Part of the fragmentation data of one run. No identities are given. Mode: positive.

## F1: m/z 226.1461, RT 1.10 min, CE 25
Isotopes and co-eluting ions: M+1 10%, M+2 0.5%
strong (>30%): 211.1225 226.1453
weak (<5%): 183.0912 184.0949

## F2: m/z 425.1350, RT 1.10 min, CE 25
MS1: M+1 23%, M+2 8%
strong (>30%): 425.1344
weak (<5%): 168.0415 197.2087 354.2514 408.4067

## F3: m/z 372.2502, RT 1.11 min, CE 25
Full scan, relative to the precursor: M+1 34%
strong (>30%): 372.2450
weak (<5%): 86.0962 89.0595 107.0841 133.0850 137.0454 146.1154 184.0720 199.1790 253.8398 301.2156 354.2482 355.2298

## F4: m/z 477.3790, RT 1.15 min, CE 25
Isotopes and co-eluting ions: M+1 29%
strong (>30%): 102.1279

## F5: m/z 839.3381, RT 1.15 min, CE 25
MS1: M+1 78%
strong (>30%): 425.1346 453.1663

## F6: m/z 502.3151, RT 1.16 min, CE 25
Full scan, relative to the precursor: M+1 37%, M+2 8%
strong (>30%): 88.1124
weak (<5%): 119.0856

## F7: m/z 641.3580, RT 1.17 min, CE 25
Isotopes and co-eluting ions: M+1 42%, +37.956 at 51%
strong (>30%): 184.0991 227.1537
medium (5-30%): 185.1070

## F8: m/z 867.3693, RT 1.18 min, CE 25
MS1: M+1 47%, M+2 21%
strong (>30%): 453.1663

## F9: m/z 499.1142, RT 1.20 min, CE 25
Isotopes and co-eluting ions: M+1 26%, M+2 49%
strong (>30%): 84.9116
medium (5-30%): 499.1126

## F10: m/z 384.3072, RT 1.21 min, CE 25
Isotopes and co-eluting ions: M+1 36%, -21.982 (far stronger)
strong (>30%): 384.3069
weak (<5%): 89.0599 96.0731 96.0809

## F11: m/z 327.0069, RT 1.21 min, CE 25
strong (>30%): 116.0529 327.0071
medium (5-30%): 88.0219
weak (<5%): 228.9647 297.9674

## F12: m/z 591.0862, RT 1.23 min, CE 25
strong (>30%): 116.0529 327.0070
weak (<5%): 88.0218

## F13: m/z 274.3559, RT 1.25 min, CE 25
strong (>30%): 88.0761 106.0864 256.2630

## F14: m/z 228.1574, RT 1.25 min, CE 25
strong (>30%): 185.1026 228.1549
medium (5-30%): 184.0992 186.1106 213.1290
weak (<5%): 175.1478

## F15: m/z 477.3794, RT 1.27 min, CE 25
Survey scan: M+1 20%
strong (>30%): 102.1279

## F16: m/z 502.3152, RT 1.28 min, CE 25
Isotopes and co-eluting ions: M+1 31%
strong (>30%): 88.1125
medium (5-30%): 119.0856

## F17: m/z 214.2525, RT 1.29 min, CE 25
strong (>30%): 214.2524
weak (<5%): 95.0855

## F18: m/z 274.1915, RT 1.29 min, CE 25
strong (>30%): 88.0762 106.0863 256.2631

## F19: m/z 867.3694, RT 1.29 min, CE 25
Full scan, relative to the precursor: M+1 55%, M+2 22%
strong (>30%): 453.1665

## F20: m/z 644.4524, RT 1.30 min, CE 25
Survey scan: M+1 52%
strong (>30%): 230.2473

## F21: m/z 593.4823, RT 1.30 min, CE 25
strong (>30%): 593.4823
medium (5-30%): 116.0529 327.0066 329.0047
weak (<5%): 88.0222 326.9662 328.0095 329.0501 330.0071

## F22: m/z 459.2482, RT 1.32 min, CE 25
strong (>30%): 119.0855
medium (5-30%): 120.0890 135.0802 442.1935 459.2527
weak (<5%): 301.2305 415.2084

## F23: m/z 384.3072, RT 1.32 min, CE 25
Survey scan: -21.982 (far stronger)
strong (>30%): 384.3065
weak (<5%): 96.0729 96.0806 99.0440

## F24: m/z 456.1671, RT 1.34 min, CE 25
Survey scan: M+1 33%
strong (>30%): 456.1695
weak (<5%): 88.1125 102.1271 114.0386 114.0474 123.1169 376.7312 438.3361

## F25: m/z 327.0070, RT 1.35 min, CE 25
strong (>30%): 116.0529 327.0072
medium (5-30%): 88.0219
weak (<5%): 228.9644 297.9674

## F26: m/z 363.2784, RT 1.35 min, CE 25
strong (>30%): 301.2924 363.2784
medium (5-30%): 186.1273 257.2663
weak (<5%): 256.2619 300.2886 345.3163

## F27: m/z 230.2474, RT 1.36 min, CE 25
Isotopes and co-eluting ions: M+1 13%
strong (>30%): 230.2473
weak (<5%): 212.2365

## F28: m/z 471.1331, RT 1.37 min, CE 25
strong (>30%): 471.1323
medium (5-30%): 119.0855 144.8972 227.7367 301.2292 382.3205
weak (<5%): 102.1277

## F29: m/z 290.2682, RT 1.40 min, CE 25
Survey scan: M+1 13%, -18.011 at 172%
strong (>30%): 290.2669
medium (5-30%): 91.0546 228.2318 242.2472
weak (<5%): 88.0753 118.0856 122.0813 198.2210 227.1224 272.2575

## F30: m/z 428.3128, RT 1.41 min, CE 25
strong (>30%): 428.3156
medium (5-30%): 107.0926 172.1151 357.2684
weak (<5%): 107.1020 109.1014 116.0530 375.2757

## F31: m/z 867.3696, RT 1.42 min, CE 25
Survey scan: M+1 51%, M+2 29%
strong (>30%): 453.1664

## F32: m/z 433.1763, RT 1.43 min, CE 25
strong (>30%): 119.0855
medium (5-30%): 120.0888 135.0802 415.3746
weak (<5%): 136.0839

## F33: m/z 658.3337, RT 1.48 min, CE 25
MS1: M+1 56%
strong (>30%): 385.2729
medium (5-30%): 93.0703 146.9818 158.0811 220.0367 313.2728 531.2469 590.3214
weak (<5%): 79.0548 81.0704 91.0547 95.0859 107.0859 119.0856 122.0601 131.0855 176.0916 407.2539

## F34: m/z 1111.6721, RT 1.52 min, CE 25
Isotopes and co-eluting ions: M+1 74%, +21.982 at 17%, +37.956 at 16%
strong (>30%): 184.0729
medium (5-30%): 544.3387 568.3385
weak (<5%): 104.1072

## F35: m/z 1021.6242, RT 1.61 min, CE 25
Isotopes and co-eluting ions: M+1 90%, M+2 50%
strong (>30%): 184.0729
medium (5-30%): 520.3387
weak (<5%): 104.1071

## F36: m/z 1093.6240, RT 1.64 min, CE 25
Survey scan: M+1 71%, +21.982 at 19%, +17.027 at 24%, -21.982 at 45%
strong (>30%): 184.0730 568.3386
medium (5-30%): 104.1072
weak (<5%): 86.0968 550.3276

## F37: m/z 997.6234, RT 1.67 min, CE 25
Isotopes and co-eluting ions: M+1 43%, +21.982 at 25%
strong (>30%): 184.0730 520.3389
medium (5-30%): 104.1072
weak (<5%): 502.3275

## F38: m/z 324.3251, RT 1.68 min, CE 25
strong (>30%): 324.3252
weak (<5%): 81.0784 81.0845

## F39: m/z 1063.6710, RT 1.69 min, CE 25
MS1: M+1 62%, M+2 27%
strong (>30%): 184.0729
medium (5-30%): 104.1072 520.3388 544.3384
weak (<5%): 1063.6689

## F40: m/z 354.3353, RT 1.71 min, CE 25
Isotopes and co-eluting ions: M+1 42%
strong (>30%): 354.3352
weak (<5%): 88.0758 93.0701 95.0860 106.0862 301.2178 336.3246

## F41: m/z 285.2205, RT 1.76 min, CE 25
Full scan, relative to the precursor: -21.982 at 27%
strong (>30%): 93.0702 121.1012 285.2195
medium (5-30%): 81.0705 95.0856 109.1013 123.1166 145.1009 159.1163 171.1160 173.1318 197.1318 199.1468 211.1478 267.2102
weak (<5%): 119.0849 157.1005 161.1315

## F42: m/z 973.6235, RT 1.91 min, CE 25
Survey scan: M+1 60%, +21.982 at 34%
strong (>30%): 104.1072 184.0730 496.3387
medium (5-30%): 478.3284

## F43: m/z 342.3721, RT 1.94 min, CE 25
strong (>30%): 342.3722
weak (<5%): 85.5900 301.2084

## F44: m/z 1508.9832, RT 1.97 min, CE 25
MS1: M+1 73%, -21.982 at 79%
strong (>30%): 104.1072 459.2470 518.3205 1013.6528
medium (5-30%): 86.0968
weak (<5%): 510.3546

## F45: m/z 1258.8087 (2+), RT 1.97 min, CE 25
strong (>30%): 104.1071 1011.1462
medium (5-30%): 510.3543 515.3119 762.9767 763.4788 926.5175 1010.6470 1011.6468
weak (<5%): 86.0968 105.1106 515.8140 927.5210 1422.8481

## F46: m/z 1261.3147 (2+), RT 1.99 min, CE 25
strong (>30%): 104.1072 459.2472 518.3207 1013.6530
medium (5-30%): 86.0968 519.3243 1014.6564
weak (<5%): 460.2514 510.3548

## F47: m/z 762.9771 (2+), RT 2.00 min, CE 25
strong (>30%): 104.1072
medium (5-30%): 184.0732 478.3287 515.3121 515.8152 762.9771 926.5190
weak (<5%): 86.0968 485.7729 1421.8480

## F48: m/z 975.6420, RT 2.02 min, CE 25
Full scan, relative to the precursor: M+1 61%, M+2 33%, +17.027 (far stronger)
strong (>30%): 104.1072 184.0730 496.3387 522.3543
medium (5-30%): 478.3288 504.3440
weak (<5%): 86.0968

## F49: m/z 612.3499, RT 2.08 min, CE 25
strong (>30%): 339.2885
medium (5-30%): 122.0599 140.0704 158.0809 176.0915 220.0366 294.0731 540.3075 558.3179
weak (<5%): 276.0625

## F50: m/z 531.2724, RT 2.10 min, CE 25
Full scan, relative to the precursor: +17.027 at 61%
strong (>30%): 119.0854
medium (5-30%): 133.0645 390.3072
weak (<5%): 104.1071 184.0729

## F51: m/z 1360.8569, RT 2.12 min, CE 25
strong (>30%): 313.2727 436.2813 454.2916
medium (5-30%): 393.2385
weak (<5%): 216.0623 282.2779

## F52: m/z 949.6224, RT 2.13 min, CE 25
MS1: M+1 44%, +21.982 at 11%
strong (>30%): 104.1071 184.0729 496.3382
medium (5-30%): 478.3279

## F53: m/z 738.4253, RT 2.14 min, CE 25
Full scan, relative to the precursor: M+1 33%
strong (>30%): 102.1278

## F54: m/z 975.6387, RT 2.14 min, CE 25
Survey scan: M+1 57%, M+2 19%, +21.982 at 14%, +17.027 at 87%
strong (>30%): 104.1071 184.0729 496.3383 522.3541
medium (5-30%): 478.3282 504.3432
weak (<5%): 86.0968

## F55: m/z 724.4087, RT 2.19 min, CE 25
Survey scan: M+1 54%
strong (>30%): 88.1125

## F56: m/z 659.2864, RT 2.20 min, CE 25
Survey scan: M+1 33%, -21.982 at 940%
strong (>30%): 659.2863
weak (<5%): 89.0601 133.0857 134.0896 164.8134 164.8303 177.1120 184.0731 301.2127 314.2774 460.2798

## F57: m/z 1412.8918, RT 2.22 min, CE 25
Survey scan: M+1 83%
strong (>30%): 313.2730 339.2885 454.2922 462.2972 480.3076
medium (5-30%): 216.0635 308.2932 419.2555 436.2804
weak (<5%): 104.1071 198.0522 393.2383

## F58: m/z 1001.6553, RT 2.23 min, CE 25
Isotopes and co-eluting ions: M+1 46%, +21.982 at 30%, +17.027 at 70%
strong (>30%): 104.1072 184.0729 522.3542
medium (5-30%): 504.3435
weak (<5%): 86.0967 548.3690

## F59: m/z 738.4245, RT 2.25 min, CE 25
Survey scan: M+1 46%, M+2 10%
strong (>30%): 102.1279

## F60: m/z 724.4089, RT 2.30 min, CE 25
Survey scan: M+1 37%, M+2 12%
strong (>30%): 88.1124

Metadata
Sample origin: Mus musculus
Instrument: Thermo Q Exactive Plus Orbitrap
Study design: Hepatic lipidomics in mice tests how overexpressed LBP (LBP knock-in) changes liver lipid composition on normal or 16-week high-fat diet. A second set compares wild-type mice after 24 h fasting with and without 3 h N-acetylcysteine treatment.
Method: positive mode, reversed phase C18
Treatment: 24 h fasting then N-acetylcysteine
Time: 3 h NAC
Material: liver
Genotype: wild type
Title: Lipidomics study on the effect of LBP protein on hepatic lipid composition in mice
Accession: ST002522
